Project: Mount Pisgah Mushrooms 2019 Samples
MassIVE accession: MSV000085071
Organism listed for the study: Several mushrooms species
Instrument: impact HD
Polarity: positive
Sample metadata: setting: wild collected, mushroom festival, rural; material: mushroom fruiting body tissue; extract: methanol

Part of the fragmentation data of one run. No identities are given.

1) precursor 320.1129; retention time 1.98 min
118.0391=0.094 130.0401=0.177 132.0564=0.067 143.0226=0.096 144.0572=0.074 146.0374=0.445 147.0399=0.074 159.0711=0.220 170.0388=0.170 171.0726=0.068 187.0643=0.069 188.0518=1.000 189.0545=0.105 205.0783=0.072

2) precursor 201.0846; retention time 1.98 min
84.9302=0.043 91.0257=0.061 98.0664=0.045 130.0375=0.049 156.0570=0.045 158.0623=0.049 159.0453=0.086 160.0505=0.073 172.9910=0.039 184.0554=0.410 185.0519=0.151 186.0593=0.146 201.0838=1.000

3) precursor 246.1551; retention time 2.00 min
84.0514=0.061 84.9311=0.039 84.9991=1.000 86.0670=0.130 113.0792=0.039 130.0416=0.056 144.0568=0.053 144.0789=0.175 157.0544=0.051 187.0772=0.102 246.1532=0.073

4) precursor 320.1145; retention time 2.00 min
130.0409=0.141 132.0563=0.081 143.0222=0.053 144.0569=0.082 146.0378=0.396 158.0624=0.066 159.0699=0.171 170.0382=0.102 171.0751=0.100 188.0513=1.000 189.0561=0.131 205.0757=0.097 211.0687=0.063 215.0631=0.061

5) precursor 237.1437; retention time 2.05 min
86.0664=0.027 98.9474=0.096 100.9680=0.026 110.9490=0.033 130.9825=0.053 136.0234=0.027 137.0837=1.000 138.0874=0.119 144.0546=0.038 161.0236=0.038 178.0542=0.040 204.0578=0.048 237.1445=0.942

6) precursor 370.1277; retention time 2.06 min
70.0335=0.042 84.0522=0.051 127.0614=0.046 129.0770=0.167 155.0588=0.101 178.0526=1.000 179.0529=0.055 197.1114=0.061 206.0498=0.098 209.0714=0.026 219.0095=0.026 229.1354=0.030 238.0778=0.568 239.0753=0.034

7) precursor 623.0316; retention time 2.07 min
291.9265=0.057 331.9431=0.087 351.9518=0.060 393.9637=0.183 413.9718=0.129 415.9662=0.120 455.9823=0.162 457.9802=0.067 475.9905=0.181 477.9844=0.324 540.0041=0.789 541.0056=0.093 558.0143=0.317 623.0317=1.000

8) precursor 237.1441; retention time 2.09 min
84.0537=0.051 95.0325=0.033 98.9472=0.058 120.0548=0.043 121.0481=0.043 130.0396=0.036 130.9767=0.050 135.0122=0.032 136.0764=0.031 137.0836=0.789 138.0842=0.057 144.0597=0.040 178.0560=0.033 237.1445=1.000

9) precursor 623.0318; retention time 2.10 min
289.9316=0.052 331.9434=0.090 351.9508=0.080 393.9633=0.186 413.9706=0.104 415.9656=0.127 455.9821=0.174 457.9809=0.052 475.9890=0.183 477.9862=0.355 540.0032=0.864 541.0039=0.094 558.0148=0.276 623.0317=1.000

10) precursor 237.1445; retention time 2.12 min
70.0357=0.061 98.9474=0.104 121.0424=0.054 130.9770=0.044 137.0842=0.838 143.0467=0.052 144.0585=0.245 160.9939=0.047 164.1055=0.046 177.1129=0.048 191.0163=0.043 235.1249=0.045 237.1455=1.000

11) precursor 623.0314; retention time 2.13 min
289.9300=0.053 331.9426=0.114 351.9516=0.076 353.9469=0.056 393.9625=0.195 413.9714=0.103 415.9651=0.145 455.9833=0.178 475.9902=0.209 477.9859=0.346 540.0036=0.903 541.0060=0.096 558.0147=0.299 623.0317=1.000

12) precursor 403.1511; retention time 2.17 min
86.0659=0.096 110.0446=0.209 122.0455=0.065 129.0770=0.186 136.0523=0.076 155.0619=0.096 156.0555=0.093 159.0726=0.072 175.0996=0.057 187.0878=0.067 319.1819=0.095 333.0706=0.125 335.0803=0.164 403.1498=1.000

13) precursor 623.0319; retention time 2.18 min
289.9302=0.063 331.9452=0.116 351.9514=0.073 393.9630=0.216 413.9707=0.139 415.9658=0.119 455.9827=0.187 457.9788=0.071 475.9901=0.211 477.9853=0.334 540.0037=0.919 541.0071=0.100 558.0157=0.320 623.0325=1.000

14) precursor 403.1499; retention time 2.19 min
84.0514=0.082 86.0659=0.164 110.0446=0.115 116.0455=0.090 129.0774=0.245 136.0368=0.083 172.0471=0.072 183.1311=0.079 271.0981=0.080 303.1111=0.074 333.0721=0.188 335.0905=0.183 336.0896=0.073 403.1496=1.000

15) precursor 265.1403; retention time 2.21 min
70.0349=0.143 72.0504=0.171 93.0416=0.047 103.0273=0.097 116.0450=0.186 120.0554=1.000 121.0576=0.059 136.0372=0.055 144.0592=0.046 149.0388=0.063 153.0811=0.046 161.0366=0.057 164.0495=0.076 166.0645=0.044

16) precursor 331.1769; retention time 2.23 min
70.0336=0.332 86.0675=0.199 110.0445=1.000 111.0495=0.157 116.0460=0.203 126.0294=0.210 129.0765=0.199 156.0563=0.236 199.0682=0.515 217.0997=0.149 235.1055=0.505 239.0971=0.247 253.1141=0.271 318.1472=0.306

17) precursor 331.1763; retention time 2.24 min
70.0344=0.244 72.0484=0.156 86.0672=0.279 110.0449=1.000 116.0445=0.292 156.0540=0.388 170.0387=0.255 199.0672=0.259 211.1263=0.140 235.1045=0.254 239.0957=0.214 253.1111=0.232 318.1454=0.341 320.1248=0.148

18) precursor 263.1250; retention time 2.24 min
70.0336=0.041 84.0503=0.040 84.9981=0.053 93.0412=0.041 103.0266=0.114 116.0450=0.275 120.0558=1.000 121.0581=0.081 144.0582=0.181 167.0536=0.044 168.0593=0.140 182.0764=0.045 228.0849=0.433 229.0814=0.044

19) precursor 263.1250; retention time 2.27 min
70.0334=0.044 84.0517=0.039 84.9985=0.161 103.0275=0.115 105.0063=0.024 105.0429=0.036 116.0452=0.243 120.0555=1.000 121.0577=0.059 132.0574=0.029 153.0796=0.036 158.0646=0.024 160.0548=0.037 228.0828=0.046

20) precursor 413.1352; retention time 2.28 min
84.0511=0.076 86.0670=0.077 110.0454=0.136 116.0450=0.064 120.0417=0.089 129.0778=0.195 136.0376=1.000 137.0391=0.097 156.0550=0.054 162.0197=0.529 185.0770=0.056 201.1021=0.054 229.1056=0.054 281.0857=0.334

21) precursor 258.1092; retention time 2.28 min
130.0406=0.159 132.0201=0.206 132.0574=0.261 142.0422=0.119 144.0588=0.126 158.0382=0.280 160.0535=0.962 162.0322=0.118 168.0558=0.098 184.0556=0.137 187.0679=0.617 241.0807=0.397 242.0843=0.125 256.0814=1.000

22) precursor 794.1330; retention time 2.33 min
144.0577=1.000 145.0611=0.112 173.0870=0.875 174.0901=0.130 622.0294=0.311 623.0292=0.041

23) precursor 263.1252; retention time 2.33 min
70.0344=0.065 86.0679=0.026 103.0270=0.130 116.0450=0.222 120.0554=1.000 121.0585=0.052 144.0569=0.023 161.0268=0.027 162.0328=0.028

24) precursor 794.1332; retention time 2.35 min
144.0580=1.000 145.0608=0.124 173.0868=0.853 174.0900=0.138 622.0293=0.282 623.0298=0.041

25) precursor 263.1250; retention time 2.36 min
70.0344=0.048 93.0414=0.028 103.0274=0.125 116.0447=0.343 117.0477=0.023 120.0554=1.000 121.0586=0.076

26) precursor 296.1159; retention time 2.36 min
125.9992=0.185 129.0770=0.164 139.0265=0.194 154.1132=0.214 161.0251=0.603 162.0337=0.282 163.0421=0.272 185.0783=1.000 186.0860=0.398 195.0490=0.620 228.1097=0.315 237.0743=0.397 242.1096=0.507 264.1080=0.272

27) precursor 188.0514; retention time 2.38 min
115.0285=0.842 116.0251=0.245 117.0304=0.052 130.0412=0.023 132.0567=0.020 140.0266=0.313 141.0324=0.038 142.0419=1.000 143.0459=0.116 144.0569=0.025 170.0395=0.503 171.0417=0.028 188.0501=0.027

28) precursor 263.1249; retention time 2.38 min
70.0336=0.070 93.0418=0.028 103.0276=0.115 110.0449=0.020 116.0450=0.258 120.0557=1.000 121.0592=0.082

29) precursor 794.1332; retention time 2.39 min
144.0581=1.000 145.0605=0.126 173.0867=0.871 174.0908=0.122 175.0380=0.038 622.0285=0.293 623.0278=0.050 792.4047=0.023

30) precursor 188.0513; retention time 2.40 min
115.0285=0.973 116.0241=0.303 117.0294=0.031 132.0579=0.035 140.0265=0.285 141.0325=0.057 142.0415=1.000 143.0462=0.181 170.0392=0.546 171.0420=0.022

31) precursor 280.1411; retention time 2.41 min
84.0520=0.021 84.9992=1.000 85.0363=0.036 86.0032=0.024 91.0258=0.236 129.0538=0.029 136.0157=0.068 144.0789=0.158 148.0165=0.129 221.0642=0.101 280.1413=0.235

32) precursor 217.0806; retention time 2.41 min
115.0277=0.149 140.0268=0.033 142.0422=0.372 143.0452=0.051 170.0394=1.000 170.0740=0.040 171.0430=0.093 188.0501=0.138 189.0549=0.021

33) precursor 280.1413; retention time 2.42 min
84.9992=1.000 86.0028=0.046 91.0256=0.250 129.0531=0.025 144.0788=0.143 221.0637=0.071 280.1408=0.195

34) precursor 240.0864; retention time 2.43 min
103.0270=0.017 116.0235=0.031 130.0406=0.024 134.0358=0.032 135.0202=0.042 137.0360=0.032 162.0337=0.093 167.0647=0.015 222.0735=0.017 223.0593=0.015 225.0620=0.122 226.0648=0.016 238.1467=0.017 240.0862=1.000

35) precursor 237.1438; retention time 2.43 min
81.0151=0.045 103.0273=0.055 104.0214=0.041 116.0243=0.060 123.0667=0.777 130.0407=0.060 134.0372=0.079 135.0200=0.126 137.0350=0.086 162.0334=0.329 167.0632=0.055 222.0738=0.054 225.0620=0.393 237.1436=1.000

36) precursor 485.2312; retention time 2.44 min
84.0520=0.225 86.0668=0.309 110.0455=0.309 116.0451=0.604 129.0773=1.000 136.0516=0.262 145.0368=0.226 175.0984=0.279 185.0773=0.221 201.1057=0.244 221.0645=0.881 239.0803=0.339 375.1892=0.242 483.2343=0.343

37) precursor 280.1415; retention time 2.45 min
84.9992=1.000 86.0031=0.040 91.0257=0.237 129.0544=0.027 144.0793=0.108 221.0641=0.054 280.1410=0.145

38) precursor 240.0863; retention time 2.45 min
91.0261=0.014 103.0271=0.024 106.0386=0.020 116.0237=0.027 130.0410=0.023 134.0353=0.023 135.0204=0.041 137.0359=0.036 162.0334=0.087 167.0648=0.013 193.0735=0.013 222.0741=0.015 225.0616=0.117 240.0861=1.000

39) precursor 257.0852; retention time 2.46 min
91.0255=1.000 105.0432=0.131 115.0287=0.147 123.0191=0.233 129.0455=0.260 137.0362=0.105 143.0264=0.248 161.0388=0.259 164.0485=0.155 178.0575=0.243 193.0831=0.236 203.0671=0.135 221.0787=0.185 239.0901=0.424

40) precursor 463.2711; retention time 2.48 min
70.0341=0.089 86.0312=0.518 113.0455=0.108 114.0291=0.374 116.0455=0.159 129.0774=0.118 131.0574=1.000 132.0596=0.098 136.0524=0.087 149.0703=0.189 201.1050=0.210 219.1174=0.375 263.1454=0.120 463.2715=0.335

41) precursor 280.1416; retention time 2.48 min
84.0509=0.091 84.9993=1.000 91.0258=0.281 95.0315=0.037 105.0417=0.044 129.0766=0.038 144.0595=0.042 144.0796=0.156 149.0020=0.103 162.0350=0.047 221.0660=0.064 244.1202=0.043 262.1300=0.051 280.1406=0.189

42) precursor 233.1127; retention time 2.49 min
91.0273=0.026 105.0429=0.153 115.0290=0.025 117.0434=0.127 118.0356=0.024 132.0562=0.059 143.0492=0.057 144.0575=1.000 145.0635=0.056 155.0368=0.034 231.1329=0.071

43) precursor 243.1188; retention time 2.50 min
84.0145=1.000 86.0674=0.760 97.0124=0.084 105.0413=0.091 132.0756=0.155 139.0375=0.110 144.0565=0.077 166.0538=0.115 184.0596=0.104 185.0528=0.073 198.0737=0.107 226.0650=0.080 227.0701=0.240 241.0892=0.536

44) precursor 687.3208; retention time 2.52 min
86.0686=0.118 129.0780=0.167 183.1301=0.889 184.1325=0.113 211.1271=0.486 215.0864=0.118 263.0731=0.185 312.1436=0.507 326.1603=0.706 327.1653=0.127 425.2311=0.136 473.2191=1.000 474.2241=0.267 687.3131=0.161

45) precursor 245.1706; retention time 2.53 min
84.0143=0.059 84.0512=0.054 86.0674=1.000 87.0705=0.038 98.0329=0.044 98.9476=0.040 103.0273=0.046 105.0425=0.177 142.0445=0.041 144.0577=0.210 145.0627=0.043 198.0655=0.043 199.0658=0.050 213.0848=0.115

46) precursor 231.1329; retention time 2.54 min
70.0367=0.058 79.0239=0.066 83.0306=0.069 86.0684=0.160 103.0256=0.215 105.0108=0.072 105.0430=1.000 106.0461=0.099 127.0623=0.098 144.0580=0.598 151.0134=0.056 156.0596=0.072 198.0859=0.111 231.1339=0.419

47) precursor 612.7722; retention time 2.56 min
70.0346=0.158 86.0678=0.400 102.0277=0.207 110.0444=0.246 129.0775=0.262 213.1042=0.177 215.1219=1.000 231.0812=0.820 232.0861=0.147 243.1187=0.666 244.1184=0.152 267.0949=0.165 510.1928=0.174 612.7695=0.156

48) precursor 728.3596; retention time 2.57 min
129.0767=0.124 245.0995=0.117 270.0949=0.281 367.1129=0.098 384.1432=0.226 438.1935=0.099 455.2211=0.221 466.1895=0.131 483.2168=0.349 558.2490=1.000 559.2504=0.279 622.0247=0.104 653.3218=0.172 728.3650=0.123

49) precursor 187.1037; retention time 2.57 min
115.0298=0.057 117.0328=0.062 128.0372=0.124 130.0418=0.121 142.0412=0.081 143.0500=0.781 144.0560=0.262 154.0440=0.228 155.0511=0.327 156.0569=0.059 158.0746=1.000 159.0780=0.109 168.0599=0.182 170.0761=0.557

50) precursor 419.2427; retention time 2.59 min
70.0334=0.151 86.0310=0.528 86.0673=0.130 110.0446=0.146 113.0451=0.113 114.0292=0.291 116.0453=0.233 129.0786=0.201 131.0573=1.000 149.0689=0.146 156.0793=0.187 201.1061=0.411 219.1164=0.362 419.2424=0.157

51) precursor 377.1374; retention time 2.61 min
99.0163=0.023 172.0663=0.187 173.0692=0.025 198.0477=0.081 200.0636=0.070 216.0604=0.097 243.0724=1.000 244.0760=0.125 359.1269=0.039 375.1267=0.031 377.1374=0.300

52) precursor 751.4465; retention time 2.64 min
86.0310=0.127 113.0450=0.077 114.0295=0.077 131.0574=0.373 226.1030=0.077 245.1344=0.135 263.1459=0.186 375.2156=0.238 487.2739=0.087 489.2871=0.242 507.2992=0.296 731.4207=0.167 749.4312=0.354 751.4471=1.000

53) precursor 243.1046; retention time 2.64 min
70.0339=0.098 81.0390=0.073 84.0510=0.185 86.0684=0.119 91.0277=0.123 105.0444=0.165 107.0598=0.079 115.0279=0.068 133.0410=0.128 158.0337=0.068 199.0648=0.068 215.0917=0.091 241.0871=0.163 243.1039=1.000

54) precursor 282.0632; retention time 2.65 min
85.0006=0.046 119.0471=0.048 144.0591=0.056 190.0457=0.141 216.1225=0.122 234.1332=0.238 236.0545=1.000 237.0600=0.149 244.1168=0.064 254.0667=0.437 255.0698=0.048 262.1299=0.581 263.1333=0.096 280.1443=0.054

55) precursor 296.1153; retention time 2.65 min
120.0545=0.268 127.0085=0.252 144.0564=0.217 161.0260=0.484 162.0329=0.420 163.0397=0.205 176.0859=0.270 185.0795=1.000 186.0847=0.437 194.0988=0.238 195.0489=0.427 228.1121=0.300 242.1089=0.255 294.1571=0.660

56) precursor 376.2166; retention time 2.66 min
86.0309=0.718 86.0672=0.235 97.0369=0.207 110.0445=0.277 113.0455=0.193 114.0297=0.342 115.0487=0.190 116.0448=0.532 120.0546=0.398 129.0778=0.266 131.0573=1.000 243.0734=0.572 253.0777=0.269 263.1483=0.229

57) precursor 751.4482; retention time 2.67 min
129.0783=0.195 131.0571=0.298 245.1341=0.138 375.2173=0.194 393.1818=0.142 421.1802=0.228 489.2908=0.229 494.2324=0.179 504.2210=0.151 507.2972=0.288 522.2283=0.469 617.3021=0.266 635.3152=0.427 751.4464=1.000

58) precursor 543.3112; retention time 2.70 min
70.0336=0.212 86.0680=0.353 116.0451=0.441 129.0779=0.266 143.0947=0.666 171.0915=0.489 197.1102=0.314 213.1062=1.000 214.1072=0.212 228.1183=0.220 311.1605=0.566 315.1540=0.212 382.2392=0.212 410.2307=0.364

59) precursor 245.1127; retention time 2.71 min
86.0660=0.068 144.0589=0.137 167.0517=0.070 168.0597=0.448 169.0664=0.155 170.0760=1.000 171.0794=0.156 182.0753=0.221 183.0786=0.053 198.0715=0.063 210.0741=0.069 216.0832=0.185 228.0848=0.156 243.0923=0.056

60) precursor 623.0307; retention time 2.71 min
289.9314=0.046 331.9436=0.075 351.9484=0.055 393.9632=0.180 413.9703=0.108 415.9662=0.103 455.9806=0.145 457.9769=0.059 475.9882=0.179 477.9847=0.308 540.0032=0.846 541.0063=0.090 558.0148=0.278 623.0316=1.000
